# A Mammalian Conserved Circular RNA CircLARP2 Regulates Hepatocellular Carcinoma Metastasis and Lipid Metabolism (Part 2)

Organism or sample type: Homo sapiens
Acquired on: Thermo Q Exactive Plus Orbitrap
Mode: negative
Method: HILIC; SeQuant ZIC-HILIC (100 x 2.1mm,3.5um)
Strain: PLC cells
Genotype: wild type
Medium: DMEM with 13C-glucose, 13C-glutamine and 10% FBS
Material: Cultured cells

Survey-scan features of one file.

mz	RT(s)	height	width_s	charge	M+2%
812.543	788	1.7e5	21	-	-
131.944	791	4.8e5	2	-	-
118.030	791	3.6e5	1	-	-
761.516	793	1.6e5	12	-	-
283.264	794	7.8e5	51	-	-
255.233	794	6.7e5	52	-	-
132.868	794	6.0e5	4	-	-
820.550	794	4.8e5	11	-	-
110.976	794	3.0e5	35	-	-
229.020	794	2.9e5	8	-	-
123.902	794	2.9e5	58	-	-
786.531	794	2.7e5	8	1	39
823.561	794	2.1e5	12	-	-
916.585	794	1.9e5	15	-	-
789.540	794	1.8e5	12	-	-
132.868	797	5.0e5	4	-	-
118.030	797	3.5e5	7	-	-
132.868	798	4.4e5	1	-	-
794.534	799	1.0e6	15	-	-
797.543	799	3.4e5	9	-	-
821.555	799	2.8e5	11	1	-
118.030	800	4.0e5	4	-	-
116.921	802	8.8e5	1	-	-
132.868	802	4.6e5	3	-	-
795.538	803	4.9e5	12	1	-
798.546	803	1.5e5	13	-	-
131.944	805	5.8e5	18	-	-
223.798	806	1.6e5	2	-	-
391.288	807	5.7e5	52	-	-
192.882	807	1.8e5	25	-	-
194.883	810	3.2e5	25	-	-
760.514	810	2.4e5	7	-	-
191.884	810	1.9e5	20	-	-
392.292	810	1.5e5	8	-	-
161.894	810	9.7e5	21	-	-
309.174	810	2.5e5	16	-	-
205.899	810	1.8e5	11	-	-
148.061	811	6.6e5	22	-	-
164.895	813	9.6e5	20	-	-
117.919	813	3.4e5	33	-	-
206.942	813	1.8e5	15	-	-
211.028	813	1.8e5	10	-	-
130.955	813	1.7e5	28	-	-
198.052	813	1.6e5	9	-	-
202.939	814	2.9e5	14	-	-
132.942	814	2.1e5	10	-	-
201.941	814	3.3e5	14	-	-
169.017	814	1.7e5	14	-	-
131.944	815	7.6e5	12	-	-
117.928	815	3.4e5	17	-	-
123.902	815	3.4e5	16	-	-
156.981	815	2.7e5	20	-	-
203.941	815	1.8e5	12	-	-
113.926	815	1.7e5	15	-	-
202.900	815	1.7e5	14	-	-
744.520	815	1.5e5	4	-	-
174.908	815	1.1e6	21	-	-
170.910	815	1.0e6	19	-	-
861.551	815	9.4e5	9	-	-
172.908	815	6.4e5	22	-	-
966.581	815	6.2e5	7	-	-
970.595	815	5.9e5	10	1	-
965.578	815	5.6e5	11	-	-
957.551	815	5.4e5	11	-	-
867.571	815	5.1e5	9	-	-
963.571	815	4.2e5	2	-	-
873.590	815	4.0e5	10	-	-
879.611	815	3.6e5	8	-	-
849.582	815	3.5e5	8	-	-
959.558	815	3.5e5	10	-	-
846.571	815	3.0e5	9	-	-
325.184	815	2.3e5	8	-	-
881.618	815	2.3e5	2	-	-
837.542	815	2.3e5	8	-	-
763.524	815	2.2e5	2	-	-
961.564	815	2.2e5	9	-	-
870.580	815	2.2e5	7	-	-
293.179	815	1.9e5	15	-	-
853.596	815	1.8e5	9	-	-
911.565	815	1.7e5	3	1	-
934.555	815	1.6e5	7	-	-
160.974	815	1.6e5	9	-	-
339.200	815	1.5e5	9	-	-
158.893	815	1.0e6	20	-	-
178.911	815	6.8e5	20	-	-
139.007	815	3.3e5	9	-	-
200.940	815	1.7e5	14	-	-
206.898	816	2.1e5	18	-	-
183.050	816	4.7e5	14	-	-
110.976	816	4.0e5	20	-	-
198.942	816	2.8e5	14	-	-
248.973	816	2.1e5	6	-	-
114.934	816	1.7e5	13	-	-
840.559	817	1.9e5	8	-	-
773.606	817	1.7e5	7	-	-
788.544	817	1.7e5	6	-	-
934.920	817	1.5e5	2	-	-
865.564	817	1.0e6	9	-	-
776.543	817	9.5e5	7	1	33
239.096	817	8.7e5	15	1	-
753.538	817	7.9e5	8	-	-
179.038	817	7.9e5	18	-	-
765.579	817	7.9e5	6	1	-
761.565	817	7.6e5	6	-	-
763.572	817	7.3e5	8	-	-
265.148	817	6.8e5	15	1	-
863.557	817	6.7e5	9	-	-
876.600	817	6.6e5	9	1	98
759.559	817	6.6e5	8	-	-
175.909	817	6.6e5	21	-	-
968.588	817	6.5e5	7	1	-
773.533	817	6.1e5	5	1	44
958.554	817	6.0e5	10	-	-
862.553	817	5.9e5	8	-	-
967.585	817	5.7e5	11	-	-
874.594	817	5.6e5	9	-	-
850.585	817	5.2e5	7	1	73
848.578	817	4.5e5	8	-	-
880.614	817	4.5e5	8	-	-
204.940	817	4.3e5	14	-	-
779.553	817	4.2e5	7	-	-
748.521	817	4.0e5	6	1	-
755.545	817	4.0e5	6	-	-
872.587	817	4.0e5	9	-	-
835.534	817	3.5e5	5	1	-
868.575	817	3.1e5	7	1	-
847.575	817	2.9e5	9	-	-
768.589	817	2.8e5	8	-	-
213.044	817	2.6e5	11	-	-
208.899	817	2.5e5	22	-	-
962.567	817	2.4e5	5	-	-
311.169	817	1.9e5	9	-	-
777.619	817	1.8e5	6	1	-
956.548	818	1.0e6	12	-	-
871.583	818	3.4e5	9	-	-
882.621	818	2.2e5	9	-	-
781.562	818	2.2e5	3	-	-
960.562	818	1.9e5	7	-	-
844.530	818	1.6e5	4	-	-
830.557	818	2.2e5	6	1	-
841.565	818	1.6e5	5	1	-
767.586	818	6.2e5	7	-	-
758.555	818	5.1e5	7	-	-
249.041	818	4.4e5	7	-	-
756.548	818	3.4e5	6	-	-
780.557	818	2.7e5	7	-	-
771.599	818	2.2e5	4	-	-
159.030	818	1.7e5	15	-	-
353.200	818	1.6e5	4	-	-
284.267	819	1.6e5	11	-	-
762.569	819	8.4e5	6	-	-
839.560	819	3.4e5	9	-	-
747.518	819	9.1e5	7	-	-
764.575	819	8.1e5	6	-	-
760.562	819	7.3e5	6	-	-
129.976	819	5.6e5	11	-	-
875.597	819	5.2e5	11	-	-
757.552	819	4.9e5	7	-	-
754.541	819	4.6e5	5	-	-
964.574	819	4.4e5	8	-	-
972.602	819	3.7e5	6	-	-
866.932	819	2.4e5	7	-	-
772.603	819	2.0e5	6	-	-
775.612	819	1.9e5	5	-	-
845.569	819	1.9e5	9	-	-
832.564	819	1.8e5	7	-	-
113.981	819	1.7e5	8	-	-
829.553	819	1.7e5	8	-	-
401.925	819	1.7e5	7	-	-
197.963	819	1.5e5	8	-	-
835.574	819	1.5e5	5	-	-
148.061	820	7.3e5	8	1	-
769.592	820	4.1e5	6	1	-
798.945	820	2.9e5	8	-	-
730.958	820	2.2e5	11	-	-
774.609	820	2.1e5	7	-	-
776.616	820	2.1e5	7	-	-
787.582	820	2.1e5	4	-	-
281.248	820	2.0e5	22	-	-
522.914	820	1.9e5	6	-	-
828.549	820	1.7e5	7	-	-
860.619	820	1.5e5	9	1	84
841.522	820	1.5e5	4	-	-
724.873	820	8.4e5	6	1	-
249.964	820	7.9e5	7	-	-
317.951	820	7.0e5	7	-	-
792.861	820	4.8e5	5	-	-
602.931	820	4.4e5	7	-	-
534.944	820	4.1e5	7	-	-
670.919	820	3.8e5	6	-	-
932.549	820	3.1e5	5	-	-
860.848	820	2.7e5	4	-	-
333.938	820	2.6e5	8	-	-
818.516	820	2.5e5	7	-	-
240.929	820	2.3e5	7	-	-
265.951	820	2.2e5	8	-	-
466.956	820	2.2e5	7	-	-
806.894	820	2.0e5	7	-	-
815.507	820	2.0e5	7	1	-
833.567	820	1.9e5	6	-	-
